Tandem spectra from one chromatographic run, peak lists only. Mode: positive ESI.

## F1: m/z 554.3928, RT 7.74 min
Big peaks: 495.3629,496.4023,536.5590,537.4921 | Mid-size peaks: 367.3289,423.2058,494.3675,508.5014,509.4798,519.4196,522.4915,529.4607 | Small peaks: 467.3072,548.3204

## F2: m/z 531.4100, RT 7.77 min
Big peaks: 104.1070,184.0737,185.0773,186.0781,531.4058 | Mid-size peaks: 105.1102,513.3954

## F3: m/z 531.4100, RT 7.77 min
Big peaks: 184.0754,512.4590,513.4111 | Mid-size peaks: 185.0830,511.4476,531.4151 | Small peaks: 186.1367

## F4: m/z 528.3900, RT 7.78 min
Big peaks: 104.1070,184.0737,528.3942 | Mid-size peaks: 510.3838

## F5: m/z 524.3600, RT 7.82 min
Big peaks: 184.0785,505.4160,506.3959 | Mid-size peaks: 185.0754 | Small peaks: 186.0775,504.4384

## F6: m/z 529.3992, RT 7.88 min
Big peaks: 104.1069,184.0735,185.0771 | Mid-size peaks: 105.1102,512.3929

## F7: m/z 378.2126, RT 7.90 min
Big peaks: 99.1346,111.1468,113.1085,157.0357,248.2046,343.3080,360.2525,361.2794 | Mid-size peaks: 141.0793,155.1346,171.1313,195.2241,318.1930,342.4013

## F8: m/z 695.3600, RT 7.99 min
Big peaks: 335.1475,377.2853,391.3117,407.2501,451.3256,507.4220,565.2118,635.5673,637.5645,649.5060,677.4659,678.5118,686.2426,686.9077

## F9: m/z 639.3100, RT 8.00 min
Big peaks: 527.1869,582.2462,583.2498 | Mid-size peaks: 394.0900,395.0918,526.1846,639.3126

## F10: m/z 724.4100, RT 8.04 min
Big peaks: 594.4283,603.4683,635.5554,664.5142,665.6171,666.5463,671.8041,689.5875,706.6034,707.4989,715.9954 | Mid-size peaks: 650.4822,688.4726,690.7009

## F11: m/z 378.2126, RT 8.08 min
Big peaks: 97.1337,99.0894,111.0601,113.1130,115.0970,123.1640,157.0443,248.1379,360.3136,361.2737 | Mid-size peaks: 101.0920,141.1633,195.1192,343.2611

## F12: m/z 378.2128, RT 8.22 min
Big peaks: 319.2433 | Mid-size peaks: 97.0628,99.0581,101.1083,113.0329,115.1447,123.0828,141.0726,157.0873,248.2115,318.2125,343.2409,360.1284,361.1979

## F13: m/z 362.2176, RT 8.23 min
Big peaks: 303.2507,344.2533,345.1518 | Mid-size peaks: 97.0706,99.0616,111.1495,113.0795,123.1506,157.0055,215.0102,232.0725,302.2358,327.2392 | Small peaks: 109.1369

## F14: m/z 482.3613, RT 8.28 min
Big peaks: 104.0966,482.3571 | Mid-size peaks: 464.3852,465.3717

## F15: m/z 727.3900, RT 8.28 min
Big peaks: 613.2695,669.3323,727.3881 | Mid-size peaks: 369.1827,557.2090 | Small peaks: 123.0411,237.1085

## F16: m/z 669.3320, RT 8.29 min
Big peaks: 181.0264,313.1206,369.1832,557.2075,613.2701,669.3317 | Mid-size peaks: 245.0943,283.1101 | Small peaks: 189.0315,501.1446

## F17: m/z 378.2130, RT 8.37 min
Big peaks: 319.1945 | Mid-size peaks: 97.0646,99.0436,141.0909,337.2047 | Small peaks: 101.0594,113.0606,115.0752,123.0806

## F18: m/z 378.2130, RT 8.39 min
Big peaks: 319.2427,360.3875 | Mid-size peaks: 99.0912,101.1140,113.1243,115.0514,123.0272,141.0857,157.1199,248.1693,320.2328,361.1642 | Small peaks: 111.1527,343.3127

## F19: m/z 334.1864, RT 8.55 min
Big peaks: 97.1161,101.1118,115.0684,157.1352,171.1456,316.1911,317.2665 | Mid-size peaks: 109.1260,123.0451,149.0334,169.0806,273.9328,276.2521,299.2439

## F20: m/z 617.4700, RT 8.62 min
Big peaks: 337.2265,339.2509,599.4517 | Mid-size peaks: 338.2430,557.3264,600.4274

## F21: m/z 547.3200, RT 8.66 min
Big peaks: 529.4431,530.3685 | Mid-size peaks: 417.1967,433.3230,447.3862,459.3527,485.5505,487.2619,489.4669,493.4995,503.3780,511.3963,512.3797,528.5423

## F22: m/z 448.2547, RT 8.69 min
Big peaks: 141.1302,169.0594,290.1514,318.2304,413.2982,429.3860,430.4900,431.2623 | Mid-size peaks: 99.0390,113.0311,115.0521,123.0709,142.1678,289.1808

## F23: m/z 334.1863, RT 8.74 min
Big peaks: 97.1315,101.0907,109.0715,114.9989,169.0527,171.1407,299.1786,316.2158,317.1980 | Mid-size peaks: 113.1122,123.1372,141.1580,157.0283,167.0145

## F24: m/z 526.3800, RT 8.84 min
Big peaks: 184.0771,185.0415,507.4434,508.3949 | Mid-size peaks: 186.0501,509.3762

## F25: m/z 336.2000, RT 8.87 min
Big peaks: 97.0650,115.0749,318.2099,318.2364

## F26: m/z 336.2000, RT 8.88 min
Big peaks: 318.2350,319.1911 | Mid-size peaks: 97.1139,123.0659,179.1784,180.0893,248.1314,262.3014,276.2611,278.1808,300.2452,301.2776 | Small peaks: 101.0844,173.1215

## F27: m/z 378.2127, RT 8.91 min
Big peaks: 97.1357,99.0867,109.1317,111.1026,113.1309,115.0848,123.0802,141.1668,157.0266,248.1216,318.2908,360.3102,361.2384 | Mid-size peaks: 343.2083

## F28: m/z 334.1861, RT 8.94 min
Big peaks: 97.1048,101.1206,113.0757,169.0945,171.1093,316.2247,317.1935 | Mid-size peaks: 115.1016,123.0346,149.1088,157.1455,167.1523,204.1761,215.1487

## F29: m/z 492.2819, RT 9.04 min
Big peaks: 362.2118,432.3346,473.4514,474.4358,475.3304 | Mid-size peaks: 111.1523,113.1499,123.1387,157.0234,403.3374,415.2421,429.3349,434.4054,457.4343

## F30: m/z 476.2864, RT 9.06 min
Big peaks: 441.4325,459.4136,460.2802 | Mid-size peaks: 347.2996,417.3332,419.2806,431.4196,440.4655,458.4817 | Small peaks: 363.3078,389.4004,415.4505,442.3020

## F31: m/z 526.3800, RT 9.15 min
Big peaks: 184.0800,507.4078,508.3650 | Mid-size peaks: 185.0749,186.0378,526.3771 | Small peaks: 506.4326

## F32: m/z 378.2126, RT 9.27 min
Big peaks: 99.0939,101.0535,113.1309,115.1207,123.1277,141.1119,157.0981,248.0786,343.1623,360.2921,361.2525 | Mid-size peaks: 142.1721,318.2770,332.2577

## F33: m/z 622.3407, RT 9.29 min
Big peaks: 562.3398,604.4901 | Mid-size peaks: 340.2038,481.4176,492.3815,503.3055,506.3507,563.3415,587.3896,603.7193,605.4067,613.1411,614.1848 | Small peaks: 564.3884

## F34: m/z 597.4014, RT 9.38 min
Big peaks: 219.1619,580.3361 | Mid-size peaks: 579.5040 | Small peaks: 524.2736

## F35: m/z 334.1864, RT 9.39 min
Big peaks: 97.1243,101.1278,157.1473,171.1705,215.2340,316.1538,317.1302 | Mid-size peaks: 99.1114,115.0846,131.1702,141.1622,167.0439,169.1534,299.1740

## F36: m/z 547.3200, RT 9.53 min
Big peaks: 487.2048,528.6580,529.4243,530.3045 | Mid-size peaks: 417.2575,447.3033,459.2224,485.1962,488.3520,489.2863,503.3013,511.3252,512.3138,538.6545

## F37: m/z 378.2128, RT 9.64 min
Big peaks: 101.0842,111.1467,115.1188,123.0410,157.1119,248.1626,318.2841,343.2938,360.4397,361.2786 | Mid-size peaks: 139.1181,155.1839,159.2005,359.4077

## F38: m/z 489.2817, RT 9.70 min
Big peaks: 431.2983,471.3670,472.2740,480.8056 | Mid-size peaks: 359.1663,361.2263,377.0700,401.2372,415.2577,429.3079,443.2993,445.3788,453.3796,470.4666

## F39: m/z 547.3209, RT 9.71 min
Big peaks: 417.2360,487.3537,528.5458,529.4449,530.3476 | Mid-size peaks: 361.3243,459.3510,473.1687,485.4846,488.3248,489.2613,503.3015,511.4358,512.3864

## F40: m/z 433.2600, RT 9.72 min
Big peaks: 415.3515,416.2502 | Mid-size peaks: 303.2024,321.1483,373.1547,375.2041,387.3823,397.2535,398.2430 | Small peaks: 345.3233,405.3789

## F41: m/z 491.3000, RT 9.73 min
Big peaks: 431.3335,473.2929 | Mid-size peaks: 321.2569,361.2341,377.1672,391.3078,403.3031,433.3357,445.4666,447.4368,455.2943,456.2382,474.3757,482.9514

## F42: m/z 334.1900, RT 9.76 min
Big peaks: 97.0281,99.1003,101.1295,113.0727,115.0969,169.0863,171.1468,274.2172,316.2402,317.1602 | Mid-size peaks: 149.1118,157.1323,167.1358,299.1216

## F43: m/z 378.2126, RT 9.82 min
Big peaks: 97.0835,99.0376,101.0477,113.1283,115.1143,123.1408,137.0503,157.1347,248.2485,360.2090,361.2089 | Mid-size peaks: 155.1260,159.0519,290.2742

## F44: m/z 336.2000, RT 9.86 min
Big peaks: 276.1275,318.2528,319.2621 | Mid-size peaks: 115.1031,123.1657,180.2260,206.1563,218.2453,222.0852,248.2043,290.2589,300.1970,301.2847,308.3087

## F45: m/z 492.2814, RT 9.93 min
Big peaks: 362.2427,432.1688,457.3098,473.4520,474.4221,475.2861 | Mid-size peaks: 111.0631,123.0606,157.0774,248.1004,403.0010,433.1287,434.2094,456.6949

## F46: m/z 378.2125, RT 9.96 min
Big peaks: 97.1258,99.0325,101.1190,111.1479,113.0840,115.0227,123.0261,141.0840,157.1084,248.1745,342.1985,343.1985,360.2279,361.1028

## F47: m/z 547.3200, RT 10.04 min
Big peaks: 487.1946,528.5731,529.4924,530.3954 | Mid-size peaks: 401.3223,415.2197,417.3823,433.3257,459.3367,489.3213,501.4264,511.5309,512.3474,538.5153

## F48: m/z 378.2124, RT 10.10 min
Big peaks: 97.1045,99.0816,101.0561,111.1113,113.1057,123.1168,141.1465,157.0347,248.2056,360.3254,361.2689 | Mid-size peaks: 137.0266,142.1220,318.1332

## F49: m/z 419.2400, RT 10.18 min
Big peaks: 401.3158,402.1628 | Mid-size peaks: 275.1294,293.1974,305.2021,331.2498,359.1837,361.4024,363.0273,373.2885,377.2957,383.3327,384.2411,400.4272

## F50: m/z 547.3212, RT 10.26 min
Big peaks: 487.4572,528.6129,529.4652,530.3885 | Mid-size peaks: 123.0269,417.2767,459.3119,486.8059,489.3209,503.4994,510.7806,511.6897,512.4482,538.7073

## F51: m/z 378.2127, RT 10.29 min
Big peaks: 99.0725,111.1357,113.1244,115.1231,121.1461,123.0961,141.1166,155.1206,157.0830,248.0789,318.1457,320.3454,360.3475,361.2308

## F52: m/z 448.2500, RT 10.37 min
Big peaks: 141.1116,294.3073,318.2625,413.2792,429.3591,430.4009,431.2010 | Mid-size peaks: 99.0921,113.0635,115.1389,123.0179,169.0472,388.2981,403.2849

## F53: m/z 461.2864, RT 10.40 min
Big peaks: 443.3826,444.2422 | Mid-size peaks: 255.2044,289.2556,303.2014,307.2442,331.3185,387.1738,401.3067,403.2898,415.2264,417.3833,425.3568,442.4989

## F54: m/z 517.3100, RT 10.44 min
Big peaks: 499.3536,500.3105 | Mid-size peaks: 255.2203,311.1199,327.2512,387.2734,429.1695,443.2179,457.1912,459.3110,471.4137,481.2919,482.2596,489.4102

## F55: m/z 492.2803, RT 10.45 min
Big peaks: 474.4400,475.3126 | Mid-size peaks: 113.0709,123.0574,157.1396,362.3165,432.4215,456.6583,457.3976,473.4423,483.8834 | Small peaks: 111.1199,429.2444

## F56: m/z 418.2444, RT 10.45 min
Big peaks: 360.8394 | Mid-size peaks: 95.0854,401.3409 | Small peaks: 109.1010,123.0803,123.1169,307.2656

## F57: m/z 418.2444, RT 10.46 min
Big peaks: 401.2930,402.2717 | Mid-size peaks: 275.1491,279.2855,321.2694,331.3296,345.3658,359.2783,361.2388,363.2962,373.4061,375.3832,383.3228,391.4298

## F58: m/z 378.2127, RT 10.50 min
Big peaks: 97.1348,99.0076,101.1225,111.0651,113.0992,115.0527,137.1827,141.1313,142.1294,157.0295,248.2324,318.2123,360.2572,361.2418

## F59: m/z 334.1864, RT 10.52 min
Big peaks: 97.1205,101.0985,115.1120,171.1190,316.2864,317.1624 | Mid-size peaks: 99.0965,113.1214,123.1630,149.0721,157.0992,167.1003,187.1506,299.1385

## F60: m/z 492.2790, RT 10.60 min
Big peaks: 362.2617,432.3364,457.2856,473.6751,474.4680,475.3131 | Mid-size peaks: 111.0892,113.0296,123.1363,157.1417,415.2119,429.2522,434.3769,447.4011

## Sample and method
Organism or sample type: Homo sapiens
MS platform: LTQ Velos ETD
Clinical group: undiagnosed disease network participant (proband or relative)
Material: blood plasma
Method: LC-MS/MS lipidomics positive mode
Project: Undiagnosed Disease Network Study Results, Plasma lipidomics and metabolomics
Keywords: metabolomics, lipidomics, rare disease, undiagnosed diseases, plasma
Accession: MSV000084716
